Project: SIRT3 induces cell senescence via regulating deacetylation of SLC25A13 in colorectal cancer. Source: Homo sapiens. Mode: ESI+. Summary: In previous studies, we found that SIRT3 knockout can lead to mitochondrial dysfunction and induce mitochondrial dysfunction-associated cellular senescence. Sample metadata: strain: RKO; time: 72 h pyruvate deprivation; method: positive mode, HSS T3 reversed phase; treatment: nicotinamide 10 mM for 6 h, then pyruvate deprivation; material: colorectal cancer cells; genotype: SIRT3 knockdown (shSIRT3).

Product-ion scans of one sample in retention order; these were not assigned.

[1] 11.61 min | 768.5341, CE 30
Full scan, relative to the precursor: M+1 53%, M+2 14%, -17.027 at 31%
86.0967	5
184.0726	60
341.3033	4
376.2577	100
377.2606	14
627.5309	9

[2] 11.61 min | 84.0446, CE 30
53.0027	2
56.0501	24
57.0534	1
67.0549	1
67.8809	3
67.8848	9
84.0447	100

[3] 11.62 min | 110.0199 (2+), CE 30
77.9990	9
86.5058	4
87.0043	100
87.5064	4
88.0045	35
96.0094	15
97.0096	38
98.5121	16
99.5122	9
106.0149	4
113.9635	25
115.9637	10
131.9738	14
133.9742	5

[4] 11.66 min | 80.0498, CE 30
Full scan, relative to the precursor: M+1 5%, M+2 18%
53.0029	49
53.0392	15
53.9981	10
54.0345	16
80.0498	100

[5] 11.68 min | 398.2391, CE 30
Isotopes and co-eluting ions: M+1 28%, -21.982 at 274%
119.0853	5
120.0887	3
184.0731	1
398.2396	100

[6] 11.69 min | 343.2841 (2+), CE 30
57.0705	5
86.0967	8
124.9994	4
184.0726	100
185.0762	7
262.2517	5
263.2549	5
264.2674	49
265.2707	10

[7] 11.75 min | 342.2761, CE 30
57.0705	5
82.0654	4
86.0967	14
124.9995	8
184.0726	100
262.2517	27
263.2551	5
264.2674	28

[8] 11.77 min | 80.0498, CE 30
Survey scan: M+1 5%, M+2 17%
53.0029	44
53.0393	15
53.9980	7
54.0345	16
80.0498	100

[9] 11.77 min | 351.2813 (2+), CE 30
57.0705	15
67.0547	15
69.0704	12
81.0702	31
83.0859	13
85.1014	6
86.0967	10
95.0857	35
97.1014	11
107.0856	6
109.1012	25
121.1009	7
123.1167	14
127.1112	7
135.1166	8
137.1322	10
149.1323	6
184.0726	100
262.2517	21
264.2676	22
317.2827	18
335.2929	84

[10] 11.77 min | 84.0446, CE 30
53.0028	2
56.0501	25
67.0546	2
84.0447	100

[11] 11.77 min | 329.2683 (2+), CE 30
57.0705	5
71.0860	4
86.0967	10
98.9843	13
124.9995	5
184.0726	100
185.0760	5
236.2362	16
264.2674	43
265.2707	8

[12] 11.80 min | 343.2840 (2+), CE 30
57.0705	6
86.0967	10
124.9995	5
184.0727	100
185.0762	7
262.2518	5
263.2552	5
264.2674	46
265.2708	10

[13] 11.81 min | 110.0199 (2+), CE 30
77.9989	6
87.0043	100
87.5062	6
88.0045	28
96.0095	18
97.0096	24
98.5121	19
99.5122	6
113.9635	25
115.9639	8
131.9738	15

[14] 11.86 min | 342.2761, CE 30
57.0705	4
82.0654	4
86.0967	13
124.9995	7
184.0726	100
262.2516	29
263.2548	5
264.2673	27

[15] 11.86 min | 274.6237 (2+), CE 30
67.0548	11
69.0704	20
81.0702	19
83.0858	17
86.0967	26
95.0855	14
104.1070	19
121.1010	11
135.1164	10
156.5177	13
165.5230	16
184.0726	28
240.0983	79
252.9545	15
256.0018	57
265.6187	12
274.6240	100
307.1338	10
309.1498	19
312.0281	31
327.1601	31
330.0388	16

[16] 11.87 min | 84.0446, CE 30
52.9607	1
53.0028	6
56.0501	21
81.9802	1
84.0447	100

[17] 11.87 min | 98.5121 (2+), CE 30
55.0549	13
57.0341	5
70.0656	9
71.0496	4
79.0546	24
81.0702	100
100.0758	6

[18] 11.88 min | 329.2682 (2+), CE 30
57.0705	5
71.0860	4
86.0967	9
98.9843	9
124.9995	5
184.0726	100
185.0764	5
236.2362	16
264.2674	40
265.2707	9

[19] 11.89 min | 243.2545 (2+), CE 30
57.0705	80
62.0606	13
71.0860	45
85.1015	19
88.0759	27
212.2362	4
228.2316	4
230.2468	30
234.2489	5
243.2547	17
256.2622	100
257.2656	15
299.3041	14
317.3148	68
318.3180	12

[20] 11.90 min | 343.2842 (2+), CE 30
57.0705	5
71.0860	4
86.0967	9
124.9995	5
184.0726	100
185.0762	7
262.2515	5
263.2549	6
264.2673	46
265.2706	9

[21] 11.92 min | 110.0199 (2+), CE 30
67.6199	4
77.9991	10
87.0043	100
87.5057	5
88.0044	24
96.0095	18
97.0097	21
98.5121	19
99.5124	7
113.9635	22
115.9639	6
131.9738	15

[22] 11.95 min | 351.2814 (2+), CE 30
57.0706	7
71.0858	5
81.0702	5
86.0967	8
95.0859	8
96.8403	8
179.0482	5
184.0726	100
262.2515	21
263.2549	4
264.2671	23
335.2934	5

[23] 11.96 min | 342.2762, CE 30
57.0705	4
82.0655	4
86.0967	13
124.9995	6
184.0726	100
262.2516	29
263.2551	5
264.2674	27

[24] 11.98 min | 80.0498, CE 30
53.0029	44
53.0392	13
53.9981	8
54.0345	16
80.0498	100

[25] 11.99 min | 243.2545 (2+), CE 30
57.0705	86
62.0606	10
67.6188	6
71.0860	46
85.1014	22
88.0760	27
96.8425	4
212.2374	5
228.2313	6
230.2468	30
234.2491	6
243.2541	22
256.2623	100
257.2658	16
284.2932	4
299.3041	14
317.3147	70
318.3180	12

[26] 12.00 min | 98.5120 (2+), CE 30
53.0392	5
55.0548	13
57.0341	5
70.0656	12
71.0496	4
79.0546	22
81.0702	100
100.0759	8

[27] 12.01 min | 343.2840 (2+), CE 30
57.0705	5
86.0967	8
124.9995	5
184.0726	100
185.0762	7
262.2517	6
263.2548	6
264.2673	47
265.2708	10

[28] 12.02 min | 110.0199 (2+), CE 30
77.9990	8
87.0043	100
87.5058	4
88.0044	21
96.0095	18
97.0096	21
98.5121	21
99.5124	5
113.9635	23
115.9639	4
131.9738	15

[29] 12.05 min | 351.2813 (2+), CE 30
57.0706	6
67.5910	13
71.0860	5
86.0966	9
95.0857	4
96.8406	5
124.9995	4
184.0726	100
185.0758	4
256.2624	4
262.2517	20
264.2675	24

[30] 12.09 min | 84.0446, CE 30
53.0029	6
56.0501	24
60.0384	1
84.0447	100

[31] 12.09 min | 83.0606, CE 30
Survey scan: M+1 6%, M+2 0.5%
53.0029	8
56.0501	46
58.9094	4
83.0607	100

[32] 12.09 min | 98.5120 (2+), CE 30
53.0392	4
55.0548	14
57.0341	5
70.0656	11
79.0546	26
81.0702	100
96.8389	5
100.0757	8

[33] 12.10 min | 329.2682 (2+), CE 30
57.0705	6
86.0966	10
124.9995	5
184.0726	100
185.0760	5
236.2361	16
264.2673	42
265.2706	8
520.4673	5

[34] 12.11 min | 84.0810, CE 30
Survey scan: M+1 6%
53.0028	12
56.0501	100
84.0810	16

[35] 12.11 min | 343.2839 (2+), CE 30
57.0705	5
86.0967	10
124.9995	5
184.0726	100
185.0761	7
262.2516	5
263.2551	5
264.2673	48
265.2706	9

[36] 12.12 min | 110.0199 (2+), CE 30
77.9990	9
86.5058	5
87.0043	100
87.5060	5
88.0045	35
96.0094	18
97.0096	30
98.5121	19
99.5123	8
113.9635	24
115.9638	9
131.9738	14
133.9742	5

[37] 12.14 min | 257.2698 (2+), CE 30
57.0705	100
58.0738	5
71.0860	66
85.1014	28
88.0759	36
142.1588	9
228.2315	5
230.2468	23
240.2668	7
248.2654	4
257.2689	61
284.2933	65
285.2962	10
299.3037	7
317.3146	48
318.3190	10
327.3349	6
345.3459	48
346.3497	10

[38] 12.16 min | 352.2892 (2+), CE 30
57.0705	11
71.0860	6
81.0700	7
83.0859	4
86.0967	8
95.0857	9
96.8442	5
109.1011	6
124.9993	4
184.0726	100
185.0763	7
263.2548	4
264.2673	33
265.2715	8
335.2928	12

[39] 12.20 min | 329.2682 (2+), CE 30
57.0705	5
86.0967	9
124.9996	4
184.0726	100
185.0761	6
236.2362	16
264.2673	41
265.2707	8

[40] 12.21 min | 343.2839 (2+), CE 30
57.0705	5
86.0967	8
124.9995	4
184.0726	100
185.0761	8
262.2517	5
263.2550	5
264.2674	47
265.2706	9

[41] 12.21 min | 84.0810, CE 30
53.0028	10
56.0501	100
84.0812	43

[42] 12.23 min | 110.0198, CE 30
77.9991	8
87.0043	100
88.0045	49
96.0094	17
97.0096	48
106.0146	5

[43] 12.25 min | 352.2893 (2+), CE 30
57.0705	10
67.0545	5
67.6597	11
69.0703	4
71.0860	9
81.0701	7
83.0859	6
85.1014	4
86.0967	7
95.0856	12
96.8433	4
109.1012	7
123.1164	4
184.0726	100
185.0767	5
264.2674	27
265.2695	6
335.2923	16
336.2966	4

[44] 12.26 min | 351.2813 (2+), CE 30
57.0705	8
67.0546	5
69.0703	5
71.0859	5
81.0701	9
83.0858	4
86.0965	7
95.0856	9
96.8398	7
109.1013	6
123.1162	4
124.9996	5
184.0726	100
185.0763	5
262.2514	22
263.2555	5
264.2673	25
335.2923	15

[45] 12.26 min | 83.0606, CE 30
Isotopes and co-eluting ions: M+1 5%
53.0027	4
56.0502	26
57.0113	3
67.9572	30
83.0607	100

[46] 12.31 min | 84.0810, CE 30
50.0331	8
53.0027	19
56.0501	100
84.0811	69

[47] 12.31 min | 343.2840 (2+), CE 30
57.0705	5
71.0860	4
86.0967	8
184.0726	100
185.0762	7
262.2518	4
263.2550	4
264.2674	47
265.2706	9

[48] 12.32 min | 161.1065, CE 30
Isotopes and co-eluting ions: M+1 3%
146.0831	2
161.1067	100

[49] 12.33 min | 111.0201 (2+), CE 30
78.9993	5
88.0045	100
88.5034	4
89.0022	26
96.8391	4
97.0097	94
98.0073	24
99.5123	35
100.5101	9
106.0149	8
108.5175	9
111.0201	7
115.9640	20
116.9719	8
117.9593	7
133.9741	15
138.9791	4

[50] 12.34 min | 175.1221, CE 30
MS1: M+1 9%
146.0831	3
175.1223	100

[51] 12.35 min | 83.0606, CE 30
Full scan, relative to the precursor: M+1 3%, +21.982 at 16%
53.0027	2
55.0549	3
56.0502	18
83.0607	100

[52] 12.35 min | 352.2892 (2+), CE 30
57.0705	9
67.7097	5
71.0860	7
81.0703	4
85.1013	4
86.0967	6
95.0857	7
138.0490	12
184.0726	100
185.0765	4
264.2673	26
265.2708	6

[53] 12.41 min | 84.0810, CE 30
53.0028	9
56.0501	99
84.0810	100

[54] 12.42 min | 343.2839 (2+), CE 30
57.0705	5
86.0967	8
184.0726	100
185.0761	7
262.2516	5
263.2547	4
264.2674	48
265.2708	9

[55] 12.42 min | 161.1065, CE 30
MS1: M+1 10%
146.0834	2
161.1067	100

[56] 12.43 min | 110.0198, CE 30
77.9990	8
87.0043	100
88.0045	33
96.0094	19
97.0097	29
110.0201	4

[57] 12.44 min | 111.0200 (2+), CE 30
78.9990	6
82.0529	4
87.0042	5
87.5055	7
88.0044	99
88.5034	6
89.0021	25
97.0096	100
97.5119	4
98.0073	25
99.5123	40
100.5098	9
106.0148	9
108.5175	12
111.0200	8
115.9639	26
116.9718	9
117.9595	7
133.9741	16

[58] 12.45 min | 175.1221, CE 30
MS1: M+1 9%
146.0832	3
175.1223	100

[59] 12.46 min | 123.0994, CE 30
80.0498	7
82.0654	3
83.0606	24
123.0996	100

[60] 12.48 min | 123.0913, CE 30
83.0607	14
96.0445	2
105.8571	2
123.0913	100

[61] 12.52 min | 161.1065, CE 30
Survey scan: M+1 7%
146.0833	2
161.1067	100

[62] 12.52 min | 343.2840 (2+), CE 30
57.0705	5
86.0967	8
124.9994	5
184.0726	100
185.0760	7
262.2517	5
264.2673	49
265.2706	9

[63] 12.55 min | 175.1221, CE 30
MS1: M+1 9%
146.0832	3
175.1223	100
